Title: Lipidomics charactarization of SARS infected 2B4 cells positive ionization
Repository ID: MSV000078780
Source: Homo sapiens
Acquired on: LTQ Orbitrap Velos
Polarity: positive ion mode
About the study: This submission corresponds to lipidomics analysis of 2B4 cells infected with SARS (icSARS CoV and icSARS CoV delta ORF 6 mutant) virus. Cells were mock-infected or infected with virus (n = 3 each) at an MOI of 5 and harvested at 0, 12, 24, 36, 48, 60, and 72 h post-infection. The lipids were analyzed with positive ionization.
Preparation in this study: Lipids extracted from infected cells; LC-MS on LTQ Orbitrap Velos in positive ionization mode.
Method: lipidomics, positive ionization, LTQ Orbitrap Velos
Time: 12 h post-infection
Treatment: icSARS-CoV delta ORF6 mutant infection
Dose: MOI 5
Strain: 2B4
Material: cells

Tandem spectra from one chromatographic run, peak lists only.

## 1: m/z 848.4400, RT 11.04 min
222.0165	16
383.0071	25
415.2692	18
416.2095	28
417.2245	14
432.1893	12
433.2700	25
434.2330	18
459.2949	8
600.5652	10
621.2663	17
627.6367	10
637.9736	13
649.5627	43
663.6385	25
747.5801	100
755.4722	8
775.4120	8
788.6541	11
813.4816	43
830.4836	43
831.3699	35

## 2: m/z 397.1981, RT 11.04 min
119.0502	100
133.0054	4
199.0824	2
229.0899	2
247.0655	4
263.0955	15
271.1070	3
277.0730	5
283.1188	10
327.1170	6
379.1866	4
380.2638	3

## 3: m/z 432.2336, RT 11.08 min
297.0883	11
298.0852	16
414.2034	9
415.2027	100

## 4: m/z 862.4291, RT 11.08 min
207.9962	6
403.2451	9
448.5281	11
602.5317	14
603.7518	6
651.7602	42
655.9612	14
663.5975	26
677.5927	100
728.3961	10
731.6056	12
767.4379	8
775.6509	15
786.5194	10
809.4114	10
816.3577	9
817.0646	7
818.8026	7
827.4644	38
833.4454	10
844.5112	23
845.5224	72

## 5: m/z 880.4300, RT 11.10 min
605.6493	8
620.5121	7
649.7127	12
659.6196	11
695.5605	23
739.9023	7
744.6171	8
773.3401	8
779.4927	11
782.1002	13
789.4546	9
793.5328	100
824.4047	9
834.6362	10
836.4501	16
844.2595	9
845.4653	25
849.9376	13
851.6845	13
862.4064	84
863.5221	68
865.0216	12

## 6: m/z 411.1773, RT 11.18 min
105.0590	3
111.0327	11
119.0604	2
133.0232	100
201.0591	2
215.0865	3
243.0774	30
261.0936	35
277.0905	9
365.2123	3
375.2702	6
392.3387	10
393.2474	25
394.2696	4

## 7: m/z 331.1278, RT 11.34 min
83.0818	8
101.0716	3
174.9962	59
181.0868	6
227.0325	8
231.0550	38
249.1273	4
253.0919	3
261.2253	3
274.3406	2
275.0641	100
285.2227	4
287.1765	2
289.0609	2
295.2398	3
301.1082	4
303.0978	4
312.1794	4
313.1686	32
314.1989	2

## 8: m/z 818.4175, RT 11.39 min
184.1341	3
236.0308	3
401.3419	4
529.3763	3
601.4142	3
607.5786	5
619.6644	15
631.5347	3
632.6472	5
633.5959	64
703.6273	4
727.4214	2
729.3895	11
755.3887	2
758.5874	4
772.4351	2
775.4856	2
782.6994	4
783.4794	17
800.4468	21
801.4683	100

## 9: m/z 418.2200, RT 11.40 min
119.0234	100
120.0313	98
121.0281	33
122.0751	6
127.0321	6
129.0282	5
132.9940	5
159.0041	14
260.2050	7
279.0818	11
280.1373	11
296.0982	8
297.0935	30
298.1056	30
347.1734	7
372.2066	9
383.2132	11
400.2058	39
401.2073	26
401.9727	9
403.0114	5
418.2233	10

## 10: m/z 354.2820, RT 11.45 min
103.0615	100
175.0529	82
337.1626	51

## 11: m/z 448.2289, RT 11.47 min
210.1397	7
239.1827	19
314.1518	4
336.1705	4
337.1339	6
357.2067	7
377.3052	6
388.2447	4
391.2068	4
392.1833	10
393.0783	5
402.2350	5
403.1662	5
404.2336	13
412.2752	6
413.2409	9
420.3850	5
429.2742	8
430.2667	38
431.2228	100
432.0620	9
439.8557	6

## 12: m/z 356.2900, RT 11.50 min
103.0522	100
104.0578	44
105.0614	31
175.0580	50
176.0678	43
177.0835	50
266.9669	8
267.9489	24
285.9627	3
320.2453	2
338.2679	27
339.2085	79
340.0032	3

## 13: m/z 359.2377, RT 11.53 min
231.1813	3
233.0623	4
251.0127	3
253.1344	4
259.0865	3
271.0726	6
277.0933	4
285.0992	7
287.1072	5
297.1713	4
299.1492	10
303.1034	21
313.1633	14
315.1948	7
317.2089	5
321.1654	8
323.2581	11
327.1292	6
331.1515	12
340.2805	3
341.1805	100
342.1429	16

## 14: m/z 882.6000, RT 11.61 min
283.1604	12
286.9793	9
455.8478	9
621.7946	10
622.5799	53
623.7610	15
697.5800	20
747.5007	10
777.4501	8
781.5507	8
795.5704	100
796.6295	16
809.5705	9
811.4053	9
822.5328	9
826.4876	15
836.4977	10
846.4655	16
847.4592	36
853.3820	9
864.5696	66
865.5018	76

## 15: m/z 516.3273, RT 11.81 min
119.0879	4
279.1562	3
373.1308	19
375.3057	2
379.8259	2
414.2266	2
423.0689	3
443.2139	11
460.2742	8
470.2787	6
474.1346	2
480.3709	2
481.2330	10
486.2429	2
494.5646	2
498.2742	17
499.2575	100
507.5206	8

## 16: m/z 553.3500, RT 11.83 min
265.1224	57
266.1258	67
311.2160	10
312.1398	12
369.2530	2
459.1862	4
480.3979	2
483.2958	3
490.2561	3
497.2612	3
507.2969	5
509.3343	3
517.2480	3
518.2825	2
523.3035	9
535.2491	20
536.3052	100
537.1467	2

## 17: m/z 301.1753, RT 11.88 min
173.0422	4
203.1748	3
212.9968	2
217.1198	4
227.1071	5
229.1437	3
231.0742	3
239.2170	2
241.2017	8
243.2330	6
245.0674	13
255.1586	19
257.1358	4
259.2048	6
265.1355	9
269.0706	4
273.1385	14
282.2461	7
283.1547	100
284.1553	5

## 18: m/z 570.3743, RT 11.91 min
184.0311	6
207.9721	4
227.1549	4
385.3397	22
405.1443	6
411.2170	5
415.2857	4
423.1146	14
429.2301	18
440.2108	5
483.0365	6
509.3856	4
510.1840	4
514.2927	7
524.3474	8
526.2476	5
527.2695	4
535.2830	14
540.3210	5
552.3030	56
553.3470	100
561.5642	15

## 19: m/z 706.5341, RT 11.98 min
184.0121	100
184.9844	6
419.2035	11
457.2103	5
555.2623	5
595.3077	31
671.4507	3
688.4610	7
689.3663	21

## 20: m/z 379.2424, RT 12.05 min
259.1152	10
261.0932	2
279.0812	100
323.0738	4
349.1857	8
361.1745	29
362.1254	2

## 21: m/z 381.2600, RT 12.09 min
133.0639	5
157.1001	9
171.0618	4
179.0662	4
185.0948	33
261.1443	5
262.1473	6
279.1544	50
280.1576	100
281.1596	20
291.1914	3
305.2074	2
307.1858	3
345.2382	7
350.2350	5
362.2356	10
363.1928	6

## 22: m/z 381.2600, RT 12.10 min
185.0400	53
261.2397	7
279.0914	16
280.1356	33
281.0960	14
299.1637	4
307.2024	12
311.1288	5
321.1669	11
325.2163	16
335.1779	24
337.1968	4
339.1826	5
345.2106	17
346.2177	7
349.2141	11
351.2239	4
353.2977	5
362.2459	7
363.1782	100
364.1848	32
381.2585	18

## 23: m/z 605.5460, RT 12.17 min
135.0650	2
151.0883	2
247.1818	6
249.1968	3
265.2075	32
267.2236	12
321.2458	7
341.2784	5
376.1537	2
494.3458	2
531.4615	7
541.0200	5
544.2800	2
549.4451	2
557.5506	2
570.3646	4
575.2280	7
585.1832	4
587.3231	7
588.3251	11
597.0226	19
605.5374	100

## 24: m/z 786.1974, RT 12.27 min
149.0222	26
184.0721	60
185.0755	5
193.0481	100
237.0737	2
385.0885	8
769.1674	4

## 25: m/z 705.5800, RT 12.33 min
183.9990	100
184.9280	5
291.1732	6
645.3901	3
687.5162	15
688.4614	13

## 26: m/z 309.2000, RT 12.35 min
115.0381	34
121.1002	2
133.1001	3
161.0947	2
165.0532	9
175.1106	6
179.1053	3
193.1205	12
197.0795	4
203.1048	7
207.0996	3
221.1154	100
249.1828	4
253.1413	85
277.1781	7
309.2037	25

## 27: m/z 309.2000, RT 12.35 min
114.9827	6
161.0703	2
193.0912	4
199.1381	2
207.1298	3
221.0589	59
231.1172	3
253.1071	100
259.1532	3
263.1632	7
277.1194	55
281.1598	3
291.1657	11

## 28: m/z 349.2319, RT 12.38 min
221.1541	2
249.1568	71
261.1494	3
279.1031	100
279.7390	7
319.2152	6
321.2244	7
331.2035	19

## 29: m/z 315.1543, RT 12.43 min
115.1111	3
133.0738	4
165.0053	4
187.0995	3
209.0696	4
215.0578	4
227.1921	3
231.1320	3
241.1440	4
245.1787	3
251.1347	3
255.1961	4
257.2304	2
259.0693	65
269.1401	18
271.1968	4
273.1008	5
279.1465	8
287.1614	20
296.2096	3
297.1689	100
298.0439	4

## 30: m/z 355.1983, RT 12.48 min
179.0665	4
215.0429	8
221.1495	43
249.1442	47
267.1547	3
285.0079	7
285.1210	7
291.2275	4
319.2220	100
355.1980	20

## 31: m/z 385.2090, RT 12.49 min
221.1501	2
249.1441	22
279.1544	12
285.1205	23
297.1648	2
331.2216	5
349.2320	100
385.2083	28

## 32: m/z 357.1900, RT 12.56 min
151.0717	3
167.0665	5
179.0663	12
217.0397	7
221.1494	100
222.1531	6
249.1440	57
250.1475	4
267.1543	2
287.1173	4
291.2272	8
319.2218	64
320.2251	5
321.2278	4

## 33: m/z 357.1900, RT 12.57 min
249.1413	3
287.1012	11
319.2269	100
320.2108	10
321.2115	7
339.1939	3

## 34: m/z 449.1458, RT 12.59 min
315.1145	17
393.0590	100
393.7000	6
403.1331	5
431.2630	11
432.2054	4
440.8618	3

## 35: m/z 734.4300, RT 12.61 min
183.9986	100
184.9805	13
185.9901	5
221.0747	9
222.1102	4
249.1374	7
250.1361	3
319.2058	35
320.1822	27
549.4686	4
623.3878	4
699.4056	5
716.2875	12
717.3820	16

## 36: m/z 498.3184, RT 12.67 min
102.1147	7
272.1027	30
273.0840	30
313.3089	10
357.2263	10
363.0821	8
364.1736	8
378.2310	10
413.2157	7
421.1548	36
422.1440	100
435.2663	6
442.1988	20
452.1987	18
455.2919	7
461.2457	8
462.2279	21
463.2651	16
468.2998	7
480.2856	76
481.2570	61
489.6862	14

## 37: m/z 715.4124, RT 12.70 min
221.0719	13
249.0979	9
319.1773	100
574.4385	3
609.2144	3
617.5886	3
621.1602	3
625.2966	4
655.3447	3
656.5588	6
659.3091	2
669.3766	3
671.2496	3
679.4428	5
680.4273	20
685.3922	7
687.3247	2
697.3344	28
698.3510	89
706.2886	2

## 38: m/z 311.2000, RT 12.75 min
97.1176	6
98.0555	2
235.0916	5
237.1096	4
251.0939	3
255.0449	10
265.1453	13
266.1394	100
269.1057	2
275.1509	4
279.1596	3
283.1487	3
293.1310	52
294.1247	24

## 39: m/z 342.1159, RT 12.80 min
97.0313	12
98.0266	16
110.0321	4
116.0105	14
128.0014	3
132.9940	100
150.0279	7
151.0478	22
177.0796	5
178.0401	15
204.9735	5
235.0424	7
248.0513	5
265.1103	8
266.0713	36
281.1389	9
285.1127	13
286.1065	7
296.1193	5
323.1852	26
324.1731	43
325.1261	6

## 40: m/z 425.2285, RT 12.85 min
91.0491	3
119.0501	100
133.0170	12
141.0387	6
151.0548	5
159.0740	2
161.0811	11
171.0582	3
187.0653	7
197.0571	2
215.0484	19
233.0612	6
249.1049	2
275.1377	21
277.0708	2
291.1438	20
365.1720	3
383.2371	2
390.3236	3
407.2522	4
408.3479	10

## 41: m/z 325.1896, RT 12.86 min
135.0221	37
173.0397	5
269.1220	100
293.1343	3
307.1722	14

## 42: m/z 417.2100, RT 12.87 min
91.0512	4
119.0301	100
120.0247	74
121.0179	22
127.0111	6
127.9666	4
132.9917	5
134.0117	4
175.1703	4
233.2924	7
278.1041	5
279.0717	8
288.3238	5
295.0556	6
296.0745	20
297.0915	32
361.1398	10
371.2570	4
381.2031	4
399.2080	30
400.2000	8
401.0767	5

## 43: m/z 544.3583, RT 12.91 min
184.0420	7
243.0742	3
244.1547	4
285.1915	7
403.2435	18
471.3592	7
484.3530	4
485.2622	3
488.3111	3
495.3782	2
496.3055	36
498.2925	4
501.3667	6
508.2761	5
509.3308	9
513.3683	6
514.3308	80
522.8299	2
526.3237	100
527.3158	68
528.1453	3
535.7034	10

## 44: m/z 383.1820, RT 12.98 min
119.0341	100
132.9941	11
157.0702	8
173.0287	9
187.0349	8
203.0220	8
215.0301	21
233.0654	25
247.1142	5
249.0705	6
283.1477	4
313.0648	12
327.1019	15
335.1284	4
337.1720	7
339.2468	5
347.1598	40
353.1459	8
355.1552	10
364.2203	9
365.1916	65
366.1883	8

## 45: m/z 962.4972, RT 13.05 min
209.1116	5
493.2507	81
737.4619	4
777.4289	100
778.6507	2
927.5501	4
944.5194	14
945.4871	32

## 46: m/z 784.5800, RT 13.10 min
183.9848	100
184.9820	3
599.4595	6
601.2502	2
724.5237	6
725.4987	12
749.3157	4
766.3994	5
767.3647	10

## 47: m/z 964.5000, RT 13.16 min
209.0320	8
210.1061	3
326.0829	3
493.3054	33
494.2427	58
495.2713	32
560.3062	2
694.5837	2
703.4813	2
777.7247	12
778.4714	28
779.4351	100
792.8659	2
920.6973	4
928.2956	4
929.6007	7
934.5074	3
946.5755	15
947.4789	56

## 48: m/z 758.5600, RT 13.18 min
183.9888	100
723.5618	2
740.4785	2
741.4182	4

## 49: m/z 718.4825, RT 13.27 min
183.9801	100
577.5477	47
658.5737	3
674.1489	8
683.3890	6
688.4231	3
700.4063	12
701.4811	32
709.9893	9

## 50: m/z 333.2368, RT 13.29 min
151.0645	5
177.1309	4
179.1234	5
191.1335	4
221.1094	4
233.1296	85
249.1467	16
251.1306	8
259.1385	4
263.1499	49
273.1833	4
276.1390	4
277.1339	16
287.1952	14
291.1509	6
297.1892	10
303.2129	19
305.2087	11
314.2574	13
315.1924	100
316.2064	10
333.2354	35

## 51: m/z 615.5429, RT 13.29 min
146.0607	1
158.9631	1
256.2620	3
286.2720	3
296.2736	1
304.2824	2
312.2691	1
329.2821	3
330.2789	13
356.2950	1
433.3409	1
479.2370	4
615.5446	100

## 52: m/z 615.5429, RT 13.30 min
256.1973	7
286.2265	12
304.3242	14
312.2449	35
313.2182	7
330.2516	8
356.2816	9
433.3410	19
479.2495	100
480.2389	15
555.4530	8
571.5447	6
580.4065	5
585.1334	14
597.2408	17
598.2924	49
599.2166	6

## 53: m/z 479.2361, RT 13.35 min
212.9966	2
283.2050	2
285.2526	2
343.1359	2
373.2735	1
379.1582	2
381.1581	2
385.1716	2
405.1743	9
409.2760	4
419.2474	4
423.2071	6
433.1685	7
434.3806	2
435.2808	2
443.2389	5
447.3374	3
451.3732	2
460.5066	2
461.1940	22
462.1765	9
479.2419	100

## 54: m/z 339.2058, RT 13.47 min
239.0955	13
253.0926	3
269.0838	4
277.1581	7
279.1065	5
283.1116	100
295.1588	18
303.2101	5
321.1819	15

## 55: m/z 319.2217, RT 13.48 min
221.0880	16
249.1134	100
263.0821	6
273.1645	2
291.1769	13
301.1516	16

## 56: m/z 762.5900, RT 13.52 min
184.0154	100
185.0104	28
186.0053	12
378.3202	3
577.5259	63
621.5114	4
719.3218	3
727.4742	4
744.5164	8
745.5278	10

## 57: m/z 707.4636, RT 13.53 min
183.9960	8
184.9911	2
647.4390	90
677.2815	11
689.5378	4
690.4716	100

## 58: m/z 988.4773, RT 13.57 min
235.1047	2
493.2332	49
519.1977	45
569.3347	4
737.3810	10
803.3661	45
926.6778	2
927.6022	5
928.6146	75
953.5232	3
970.5081	8
971.5718	100
972.7872	2

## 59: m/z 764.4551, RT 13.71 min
156.9668	22
183.9935	3
229.1342	4
271.0518	42
384.4386	3
385.1765	9
403.2158	2
499.2483	4
579.4429	2
623.5324	8
687.3643	4
704.4752	13
729.3597	100
730.0053	3
746.3439	2
747.4781	31

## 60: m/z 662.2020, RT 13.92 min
379.4491	13
419.3892	18
435.5172	10
477.3103	19
543.2619	11
551.2716	13
559.4071	11
564.5388	15
595.5739	12
600.8029	65
601.7292	100
625.4550	10
626.6533	35
627.5737	10
631.3570	17
633.1024	10
638.9302	26
643.5205	26
644.3964	76
645.4208	53
652.9260	37
653.5446	11

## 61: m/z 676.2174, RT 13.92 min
535.4637	2
575.3177	2
590.7616	3
615.3971	7
616.4384	36
658.2504	21
659.4908	100

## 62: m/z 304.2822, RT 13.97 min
86.0790	4
118.0581	2
122.0287	88
233.1974	3
242.2570	2
256.2527	67
260.2354	2
268.2156	2
286.2322	27
287.2813	2
304.2794	100

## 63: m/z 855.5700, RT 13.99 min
291.1861	2
793.6460	5
794.6217	41
795.5690	100
837.6034	97
838.5460	88
839.1810	5
